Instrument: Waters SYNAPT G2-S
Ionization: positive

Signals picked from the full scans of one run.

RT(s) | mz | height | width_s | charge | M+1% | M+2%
833 | 212.237 | 5.4e2 | 14 | - | - | -
835 | 759.217 | 1.6e3 | 15 | 1 | 74 | -
835 | 240.267 | 1.6e3 | 39 | - | - | -
836 | 758.216 | 2.1e3 | 21 | - | - | -
838 | 832.235 | 2.2e3 | 18 | - | - | -
838 | 761.216 | 6.6e2 | 26 | - | - | -
839 | 833.235 | 1.9e3 | 15 | 1 | 84 | 49
839 | 124.024 | 7.7e2 | 14 | - | - | -
846 | 514.532 | 2.8e3 | 17 | 1 | 38 | -
860 | 710.202 | 5.3e2 | 22 | - | - | -
861 | 458.473 | 5.1e2 | 12 | 1 | 41 | -
865 | 832.242 | 8.6e2 | 11 | - | - | -
871 | 612.181 | 5.1e2 | 7 | - | - | -
878 | 551.629 | 8.5e2 | 32 | - | - | -
879 | 760.215 | 1.0e3 | 54 | 1 | 57 | -
881 | 832.236 | 9.1e2 | 55 | - | - | -
883 | 611.182 | 8.5e2 | 56 | - | - | -
884 | 550.626 | 1.7e3 | 32 | - | - | -
886 | 124.087 | 4.6e2 | 19 | - | - | -
889 | 362.370 | 5.8e2 | 19 | - | - | -
892 | 684.199 | 2.2e3 | 131 | - | - | -
892 | 208.169 | 8.2e2 | 38 | - | - | -
893 | 685.200 | 1.7e3 | 58 | - | - | -
893 | 612.180 | 5.9e2 | 17 | - | - | -
895 | 687.199 | 6.0e2 | 43 | - | - | -
895 | 834.241 | 5.9e2 | 9 | 1 | 49 | -
896 | 285.333 | 9.5e2 | 19 | - | - | -
897 | 751.226 | 6.0e2 | 26 | 1 | 40 | 24
897 | 212.237 | 4.5e2 | 10 | - | - | -
899 | 610.180 | 1.2e3 | 100 | - | - | -
899 | 761.218 | 4.5e2 | 12 | - | - | -
900 | 124.086 | 5.8e2 | 10 | - | - | -
900 | 268.300 | 5.2e2 | 10 | - | - | -
901 | 536.163 | 4.9e2 | 45 | - | - | -
902 | 686.198 | 1.2e3 | 32 | - | - | -
905 | 124.087 | 4.6e2 | 18 | - | - | -
908 | 760.217 | 9.5e2 | 21 | - | - | -
914 | 761.219 | 5.8e2 | 12 | - | - | -
922 | 710.210 | 4.7e2 | 9 | - | - | -
926 | 124.087 | 4.5e2 | 25 | - | - | -
934 | 833.236 | 8.1e2 | 20 | 1 | 56 | 39
939 | 362.369 | 6.1e2 | 24 | - | - | -
946 | 759.217 | 8.8e2 | 23 | - | - | -
948 | 686.204 | 6.3e2 | 13 | - | - | -
951 | 834.231 | 4.7e2 | 9 | - | - | -
953 | 760.223 | 9.0e2 | 12 | 1 | 35 | -
957 | 306.306 | 4.5e2 | 24 | - | - | -
961 | 124.087 | 6.4e2 | 62 | - | - | -
961 | 759.221 | 5.9e2 | 7 | - | - | -
963 | 458.470 | 1.6e3 | 142 | - | - | -
963 | 486.501 | 1.1e3 | 170 | - | - | -
965 | 610.184 | 9.7e2 | 14 | - | - | -
972 | 268.299 | 6.4e2 | 13 | - | - | -
973 | 176.875 | 7.9e2 | 81 | - | - | -
980 | 759.216 | 9.6e2 | 18 | - | - | -
980 | 751.229 | 7.1e2 | 52 | - | - | -
981 | 268.297 | 4.7e2 | 11 | - | - | -
984 | 611.183 | 5.1e2 | 26 | - | - | -
985 | 833.231 | 4.9e2 | 25 | - | - | -
990 | 710.203 | 8.3e2 | 53 | - | - | -
995 | 362.368 | 7.5e2 | 100 | - | - | -
999 | 515.536 | 7.9e2 | 25 | 1 | 33 | -
1002 | 760.217 | 5.2e2 | 37 | - | - | -
1002 | 611.177 | 4.5e2 | 7 | - | - | -
1011 | 686.204 | 6.5e2 | 11 | - | - | -
1013 | 124.088 | 5.8e2 | 8 | - | - | -
1014 | 799.240 | 4.6e2 | 12 | - | - | -
1018 | 284.046 | 4.9e2 | 9 | - | - | -
1023 | 375.213 | 5.9e2 | 83 | 1 | 32 | -
1026 | 459.473 | 6.1e2 | 38 | - | - | -
1026 | 833.237 | 4.9e2 | 9 | - | - | -
1028 | 404.988 | 7.1e2 | 8 | - | - | -
1030 | 143.038 | 6.4e2 | 21 | - | - | -
1035 | 731.135 | 5.4e2 | 19 | - | - | -
1037 | 832.237 | 5.9e2 | 37 | - | - | -
1038 | 752.230 | 5.5e2 | 13 | - | - | -
1038 | 280.947 | 4.6e2 | 13 | - | - | -
1042 | 278.951 | 1.5e3 | 62 | 1 | 24 | -
1042 | 759.217 | 9.0e2 | 34 | - | - | -
1045 | 436.941 | 5.2e2 | 18 | - | - | -
1047 | 751.229 | 6.3e2 | 19 | - | - | -
1051 | 143.030 | 5.0e3 | 148 | - | - | -
1053 | 759.219 | 6.9e2 | 30 | - | - | -
1054 | 101.020 | 5.4e2 | 36 | - | - | -
1057 | 323.988 | 4.6e2 | 36 | - | - | -
1058 | 245.017 | 5.3e2 | 15 | - | - | -
1058 | 834.237 | 4.7e2 | 25 | - | - | -
1059 | 685.200 | 7.3e2 | 29 | - | - | -
1063 | 145.028 | 7.7e2 | 38 | - | - | -
1067 | 731.135 | 5.4e2 | 6 | - | - | -
1067 | 779.148 | 4.5e2 | 14 | - | - | -
1068 | 420.964 | 7.4e2 | 65 | - | - | -
1068 | 436.940 | 4.7e2 | 27 | - | - | -
1072 | 227.007 | 4.6e3 | 91 | 1 | 20 | -
1072 | 126.022 | 3.1e3 | 140 | - | - | -
1072 | 262.978 | 7.1e2 | 46 | - | - | -
1072 | 375.211 | 4.7e2 | 10 | - | - | -
1075 | 466.997 | 6.4e2 | 18 | - | - | -
1076 | 267.036 | 6.6e2 | 24 | - | - | -
1077 | 338.963 | 7.2e2 | 14 | - | - | -
1077 | 245.019 | 5.5e2 | 19 | - | - | -
1078 | 367.020 | 1.6e3 | 76 | - | - | -
1078 | 243.019 | 1.5e3 | 90 | - | - | -
1078 | 184.996 | 5.6e2 | 7 | - | - | -
1079 | 323.989 | 8.0e2 | 10 | - | - | -
1079 | 268.297 | 5.0e2 | 21 | - | - | -
1080 | 142.035 | 4.7e3 | 148 | - | - | -
1080 | 241.988 | 2.4e3 | 109 | - | - | -
1080 | 384.996 | 7.8e2 | 59 | - | - | -
1082 | 124.024 | 2.0e4 | 142 | - | - | -
1082 | 225.009 | 1.4e4 | 94 | - | - | -
1082 | 101.009 | 2.0e3 | 102 | - | - | -
1082 | 266.035 | 1.8e3 | 84 | - | - | -
1082 | 182.998 | 1.1e3 | 83 | - | - | -
1082 | 244.019 | 4.6e2 | 16 | - | - | -
1083 | 760.216 | 6.4e2 | 70 | - | - | -
1084 | 464.998 | 8.4e2 | 45 | - | - | -
1084 | 224.025 | 5.8e2 | 49 | - | - | -
1084 | 449.024 | 4.7e2 | 23 | - | - | -
1085 | 125.026 | 3.8e3 | 127 | - | - | -
1085 | 287.039 | 1.4e3 | 91 | - | - | -
1086 | 226.010 | 4.6e3 | 86 | - | - | -
1086 | 832.236 | 7.2e2 | 41 | - | - | -
1087 | 285.041 | 3.6e3 | 127 | - | - | -
1087 | 404.989 | 8.3e2 | 67 | 1 | 33 | -
1088 | 368.021 | 8.7e2 | 42 | - | - | -
1088 | 143.038 | 4.9e2 | 22 | - | - | -
1089 | 144.032 | 1.4e3 | 101 | - | - | -
1091 | 308.013 | 8.4e2 | 50 | - | - | -
1091 | 267.037 | 6.6e2 | 32 | - | - | -
1091 | 244.021 | 5.8e2 | 43 | - | - | -
1091 | 710.196 | 4.8e2 | 7 | - | - | -
1092 | 383.997 | 8.7e2 | 18 | - | - | -
1093 | 165.051 | 5.8e2 | 54 | - | - | -
1096 | 369.019 | 9.7e2 | 73 | - | - | -
1096 | 759.220 | 7.2e2 | 17 | - | - | -
1096 | 480.975 | 6.5e2 | 54 | - | - | -
1096 | 268.034 | 5.9e2 | 24 | - | - | -
1098 | 145.028 | 6.5e2 | 45 | - | - | -
1099 | 760.217 | 7.1e2 | 28 | - | - | -
1100 | 309.009 | 8.6e2 | 27 | - | - | -
1100 | 525.007 | 5.5e2 | 19 | - | - | -
1101 | 420.966 | 6.0e2 | 22 | - | - | -
1101 | 102.010 | 4.5e2 | 8 | - | - | -
1102 | 286.043 | 1.6e3 | 76 | - | - | -
1102 | 324.986 | 5.0e2 | 51 | - | - | -
1103 | 382.997 | 2.1e3 | 75 | - | - | -
1103 | 550.627 | 4.7e2 | 33 | - | - | -
1104 | 383.998 | 9.5e2 | 22 | - | - | -
1104 | 340.987 | 5.9e2 | 43 | - | - | -
1105 | 240.986 | 1.3e4 | 150 | - | - | -
1105 | 242.984 | 2.1e3 | 92 | - | - | -
1105 | 198.976 | 1.1e3 | 29 | - | - | -
1105 | 751.229 | 7.5e2 | 53 | 1 | 47 | 16
1107 | 284.045 | 1.5e3 | 66 | - | - | -
1107 | 459.473 | 6.1e2 | 26 | - | - | -
1108 | 449.020 | 5.1e2 | 16 | - | - | -
1108 | 834.236 | 4.5e2 | 15 | - | - | -
1109 | 158.012 | 6.0e2 | 42 | - | - | -
1109 | 247.003 | 5.4e2 | 22 | - | - | -
1110 | 104.992 | 5.5e2 | 49 | - | - | -
1111 | 258.997 | 5.9e2 | 55 | - | - | -
1111 | 325.011 | 5.1e2 | 13 | 1 | 34 | -
1112 | 322.989 | 2.3e3 | 100 | - | - | -
1113 | 307.011 | 2.6e3 | 118 | - | - | -
1113 | 143.039 | 5.9e2 | 16 | - | - | -
1115 | 759.211 | 4.7e2 | 9 | - | - | -
1121 | 610.181 | 5.4e2 | 29 | - | - | -
1123 | 284.047 | 8.7e2 | 7 | - | - | -
1123 | 610.187 | 4.6e2 | 3 | - | - | -
1124 | 515.543 | 4.5e2 | 10 | - | - | -
1131 | 404.991 | 5.9e2 | 35 | - | - | -
1132 | 759.218 | 7.9e2 | 49 | - | - | -
1134 | 398.975 | 1.4e3 | 45 | - | - | -
1135 | 834.236 | 4.6e2 | 20 | 1 | 42 | -
1136 | 301.018 | 8.1e2 | 119 | - | - | -
1136 | 760.217 | 6.8e2 | 35 | 1 | 65 | -
1137 | 268.035 | 5.5e2 | 12 | - | - | -
1137 | 323.990 | 5.0e2 | 16 | - | - | -
1139 | 480.978 | 5.9e2 | 9 | - | - | -
1141 | 399.977 | 4.7e2 | 12 | - | - | -
1142 | 256.964 | 5.1e3 | 188 | - | - | -
1142 | 382.998 | 1.6e3 | 33 | - | - | -
1142 | 362.368 | 6.2e2 | 92 | - | - | -
1143 | 685.206 | 5.2e2 | 5 | - | - | -
1147 | 340.988 | 4.6e2 | 21 | - | - | -
1152 | 268.300 | 5.6e2 | 6 | - | - | -
1154 | 685.202 | 7.1e2 | 73 | - | - | -
1154 | 383.999 | 5.2e2 | 15 | - | - | -
1157 | 158.012 | 6.4e2 | 36 | - | - | -
1174 | 144.032 | 1.0e3 | 12 | - | - | -
1175 | 159.008 | 9.7e2 | 56 | - | - | -
1180 | 465.000 | 5.1e2 | 25 | - | - | -
1184 | 286.043 | 9.3e2 | 12 | - | - | -
1191 | 367.022 | 4.6e2 | 10 | - | - | -
1193 | 833.236 | 5.8e2 | 11 | - | - | -
1195 | 751.230 | 6.1e2 | 21 | - | - | -
1198 | 832.242 | 7.2e2 | 17 | - | - | -
1199 | 760.219 | 6.2e2 | 36 | - | - | -
1199 | 414.953 | 4.9e2 | 23 | - | - | -
